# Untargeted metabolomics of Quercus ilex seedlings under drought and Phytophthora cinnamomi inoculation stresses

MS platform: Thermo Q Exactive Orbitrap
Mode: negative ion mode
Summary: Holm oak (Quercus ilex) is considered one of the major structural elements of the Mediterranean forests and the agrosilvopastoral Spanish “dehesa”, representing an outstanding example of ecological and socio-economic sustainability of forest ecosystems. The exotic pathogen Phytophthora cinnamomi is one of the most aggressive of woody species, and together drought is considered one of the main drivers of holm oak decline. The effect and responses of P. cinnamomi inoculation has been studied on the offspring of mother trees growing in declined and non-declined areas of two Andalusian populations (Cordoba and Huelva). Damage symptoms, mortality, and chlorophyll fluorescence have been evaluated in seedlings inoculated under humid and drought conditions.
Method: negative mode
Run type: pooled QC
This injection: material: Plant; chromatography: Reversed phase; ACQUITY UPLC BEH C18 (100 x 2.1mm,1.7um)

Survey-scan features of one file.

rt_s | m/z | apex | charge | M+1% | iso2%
131 | 153.019 | 2.8e6 | - | - | -
131 | 167.035 | 1.4e6 | 1 | 10 | -
131 | 291.874 | 9.7e5 | - | - | -
131 | 247.858 | 9.1e5 | - | - | -
131 | 123.045 | 7.4e5 | - | - | -
132 | 109.029 | 6.9e5 | - | - | -
133 | 309.879 | 9.4e5 | - | - | -
135 | 147.066 | 7.6e5 | - | - | -
136 | 125.024 | 2.6e6 | - | - | -
136 | 239.903 | 8.9e5 | - | - | -
136 | 96.960 | 2.4e6 | - | - | -
136 | 205.035 | 6.6e5 | 1 | 8 | -
138 | 109.029 | 8.4e5 | - | - | -
138 | 278.028 | 6.7e5 | 1 | 13 | -
138 | 293.863 | 6.4e5 | - | - | -
138 | 164.035 | 5.4e5 | - | - | -
138 | 336.887 | 5.2e5 | - | - | -
139 | 98.974 | 6.6e5 | - | - | -
140 | 117.056 | 2.6e6 | - | - | -
140 | 101.024 | 7.9e5 | - | - | -
143 | 113.024 | 7.0e5 | - | - | -
147 | 241.892 | 4.6e6 | - | - | -
147 | 117.929 | 1.7e6 | - | - | -
147 | 212.911 | 8.6e5 | - | - | -
147 | 284.916 | 8.0e5 | - | - | -
148 | 113.024 | 7.3e5 | - | - | -
149 | 125.024 | 2.4e6 | - | - | -
149 | 117.056 | 3.2e6 | 1 | 7 | -
151 | 411.023 | 6.5e5 | 1 | 14 | -
153 | 401.109 | 8.3e5 | 1 | 18 | -
153 | 114.934 | 7.4e5 | - | - | -
153 | 173.082 | 5.6e5 | - | - | -
154 | 536.070 | 2.0e6 | 1 | 20 | -
154 | 118.927 | 4.7e5 | - | - | -
156 | 87.009 | 6.1e5 | - | - | -
156 | 881.045 | 5.9e5 | 1 | 41 | 13
157 | 391.030 | 1.9e6 | 2 | 40 | -
157 | 180.973 | 5.4e5 | - | - | -
157 | 783.068 | 3.3e6 | 1 | 43 | 13
158 | 285.908 | 9.5e5 | - | - | -
158 | 154.928 | 8.2e5 | - | - | -
158 | 226.927 | 5.4e5 | - | - | -
159 | 145.931 | 1.4e6 | - | - | -
159 | 233.930 | 5.1e5 | - | - | -
161 | 297.119 | 5.2e5 | 1 | 13 | -
162 | 232.944 | 1.0e6 | - | - | -
163 | 125.024 | 2.2e6 | - | - | -
163 | 134.895 | 1.1e6 | - | - | -
163 | 248.960 | 8.2e5 | - | - | -
163 | 451.146 | 5.3e5 | 1 | 21 | -
165 | 331.067 | 5.9e5 | 1 | 15 | -
165 | 164.072 | 5.5e5 | - | - | -
166 | 111.009 | 5.4e5 | - | - | -
166 | 611.067 | 4.8e5 | 2 | 72 | -
167 | 381.130 | 9.6e5 | 1 | 18 | -
168 | 441.044 | 3.0e6 | 1 | 16 | -
168 | 341.051 | 6.9e5 | - | - | -
168 | 411.054 | 5.9e5 | - | - | -
169 | 457.060 | 1.2e6 | 1 | 18 | -
169 | 461.003 | 5.9e5 | - | - | -
171 | 144.923 | 1.2e6 | - | - | -
171 | 477.124 | 5.8e5 | - | - | -
172 | 647.204 | 9.9e5 | 1 | 27 | -
172 | 903.126 | 9.8e5 | 1 | 49 | -
172 | 671.060 | 5.9e5 | 2 | 62 | -
173 | 299.041 | 8.2e5 | - | - | -
173 | 767.146 | 7.3e5 | 1 | 34 | -
174 | 228.051 | 9.8e5 | - | - | -
174 | 963.175 | 9.4e5 | 1 | 41 | 16
174 | 773.091 | 5.7e5 | 2 | 72 | -
175 | 532.049 | 4.1e6 | 2 | 45 | -
175 | 897.188 | 9.4e5 | 1 | 45 | -
175 | 777.230 | 5.2e5 | - | - | -
175 | 576.053 | 2.9e6 | 2 | 57 | -
175 | 538.056 | 1.8e6 | 2 | 57 | -
175 | 131.035 | 1.5e6 | - | - | -
175 | 587.044 | 8.9e5 | 2 | 45 | -
175 | 526.056 | 8.9e5 | 2 | 75 | -
175 | 576.523 | 8.9e5 | 2 | 58 | -
176 | 680.603 | 1.1e6 | 1 | 19 | -
176 | 345.094 | 5.7e5 | - | - | -
177 | 611.140 | 4.0e6 | 1 | 29 | -
177 | 341.043 | 4.0e6 | 1 | 16 | 30
177 | 373.054 | 3.5e6 | 1 | 18 | -
177 | 563.161 | 1.7e6 | 1 | 33 | -
177 | 423.002 | 1.5e6 | 1 | 23 | -
177 | 609.125 | 9.0e5 | 1 | 28 | -
177 | 449.989 | 7.6e5 | - | - | -
177 | 368.062 | 7.5e5 | - | - | -
177 | 321.061 | 7.1e5 | - | - | -
177 | 181.051 | 6.6e5 | - | - | -
177 | 425.025 | 6.6e5 | - | - | -
177 | 385.077 | 6.0e5 | - | - | -
177 | 401.027 | 6.0e5 | - | - | -
177 | 351.072 | 5.8e5 | - | - | -
177 | 899.203 | 5.5e5 | 1 | 60 | -
177 | 471.031 | 5.1e5 | - | - | -
178 | 100.933 | 2.9e6 | - | - | -
178 | 779.246 | 2.1e6 | 1 | 30 | -
178 | 301.056 | 6.3e5 | - | - | -
178 | 435.114 | 6.2e5 | - | - | -
178 | 693.112 | 5.0e5 | - | - | -
179 | 435.093 | 1.5e6 | 1 | 19 | -
180 | 401.109 | 3.3e6 | 1 | 18 | -
180 | 473.107 | 2.9e6 | 1 | 20 | -
180 | 489.122 | 1.2e6 | - | - | -
180 | 377.108 | 1.2e6 | - | - | -
180 | 375.129 | 6.7e5 | - | - | -
180 | 411.106 | 6.2e5 | - | - | -
180 | 385.135 | 1.4e6 | - | - | -
180 | 242.067 | 8.4e5 | - | - | -
180 | 473.036 | 4.8e5 | - | - | -
181 | 691.107 | 4.4e6 | 1 | 32 | -
181 | 173.082 | 4.2e6 | 1 | 9 | -
181 | 661.117 | 9.8e5 | 1 | 34 | -
181 | 615.111 | 5.6e5 | 1 | 38 | -
182 | 591.114 | 2.2e6 | 1 | 39 | -
182 | 680.101 | 2.1e6 | 2 | 80 | -
182 | 483.078 | 1.6e6 | 1 | 25 | -
182 | 390.104 | 1.2e6 | 1 | 18 | -
182 | 393.080 | 1.1e6 | - | - | -
182 | 581.055 | 6.0e5 | - | - | -
182 | 692.047 | 5.6e5 | - | - | -
183 | 782.060 | 1.1e6 | 2 | 66 | -
184 | 279.108 | 3.2e6 | 1 | 11 | -
184 | 377.085 | 5.5e5 | - | - | -
184 | 362.109 | 5.0e5 | - | - | -
185 | 309.119 | 1.7e6 | 1 | 11 | -
185 | 547.061 | 1.0e6 | 2 | 49 | -
185 | 585.058 | 9.3e5 | 2 | 67 | -
185 | 596.049 | 6.3e5 | - | - | -
185 | 535.062 | 5.9e5 | 2 | 80 | -
185 | 351.129 | 5.1e5 | - | - | -
185 | 364.125 | 4.9e5 | - | - | -
185 | 315.072 | 4.2e6 | 1 | 14 | -
185 | 413.049 | 7.8e5 | - | - | -
185 | 773.091 | 5.9e5 | 2 | 80 | -
186 | 331.067 | 7.5e5 | - | - | -
187 | 423.033 | 3.6e6 | 1 | 15 | 5
187 | 439.049 | 1.7e6 | 1 | 19 | -
187 | 323.040 | 6.9e5 | - | - | -
187 | 221.947 | 6.9e5 | - | - | -
187 | 442.992 | 5.2e5 | - | - | -
187 | 347.038 | 4.7e5 | - | - | -
188 | 261.007 | 1.2e6 | 1 | 9 | -
188 | 197.045 | 8.6e5 | - | - | -
188 | 153.056 | 6.9e5 | - | - | -
189 | 441.117 | 7.2e5 | - | - | -
189 | 473.127 | 4.8e5 | - | - | -
190 | 503.117 | 3.3e6 | 1 | 20 | -
190 | 405.140 | 1.6e6 | 1 | 23 | -
190 | 519.133 | 1.1e6 | 1 | 18 | -
190 | 117.056 | 8.1e5 | - | - | -
190 | 479.140 | 7.0e5 | - | - | -
190 | 795.082 | 7.3e5 | 2 | 67 | -
190 | 757.085 | 5.4e5 | 2 | 78 | -
192 | 633.073 | 3.9e6 | 1 | 34 | 8
192 | 316.033 | 2.4e6 | 2 | 27 | -
192 | 475.033 | 1.6e6 | 2 | 46 | -
192 | 643.128 | 7.9e5 | 1 | 22 | -
192 | 230.013 | 5.8e5 | - | - | -
192 | 245.043 | 4.7e5 | - | - | -
193 | 591.156 | 3.8e6 | 1 | 28 | -
193 | 882.196 | 9.8e5 | 1 | 34 | -
193 | 355.067 | 5.0e5 | - | - | -
193 | 112.819 | 4.7e5 | - | - | -
194 | 112.981 | 1.9e6 | - | - | -
194 | 701.070 | 1.4e6 | 2 | 73 | -
194 | 343.103 | 5.3e5 | - | - | -
195 | 735.053 | 1.6e6 | 2 | 66 | -
195 | 697.056 | 1.3e6 | 2 | 69 | -
195 | 685.057 | 7.2e5 | 2 | 70 | -
195 | 423.060 | 6.1e5 | - | - | -
195 | 746.045 | 4.7e5 | 2 | 73 | -
196 | 830.097 | 7.6e5 | 2 | 98 | -
197 | 198.077 | 3.8e6 | 1 | 10 | -
197 | 156.066 | 2.5e6 | 1 | 9 | -
197 | 296.054 | 6.6e5 | - | - | -
197 | 528.036 | 5.6e5 | 2 | 75 | -
198 | 680.101 | 2.4e6 | 2 | 77 | -
198 | 550.031 | 1.4e6 | 2 | 54 | -
198 | 87.009 | 7.0e5 | - | - | -
199 | 309.119 | 4.4e6 | 1 | 12 | -
199 | 161.045 | 2.9e6 | - | - | -
199 | 782.060 | 1.4e6 | 2 | 77 | -
199 | 123.045 | 7.3e5 | - | - | -
199 | 672.103 | 6.4e5 | 2 | 68 | -
199 | 114.056 | 5.2e5 | - | - | -
199 | 407.096 | 4.7e5 | - | - | -
200 | 783.569 | 6.7e5 | - | - | -
200 | 399.150 | 7.7e5 | - | - | -
201 | 610.060 | 5.0e6 | 2 | 58 | -
201 | 659.048 | 6.7e5 | 2 | 47 | -
202 | 174.956 | 1.7e6 | - | - | -
202 | 318.098 | 1.1e6 | 1 | 21 | -
203 | 331.103 | 9.6e5 | 1 | 12 | -
203 | 463.109 | 9.1e5 | 1 | 16 | -
203 | 363.129 | 8.1e5 | - | - | -
203 | 377.108 | 6.4e5 | - | - | -
203 | 754.091 | 6.2e5 | 2 | 94 | -
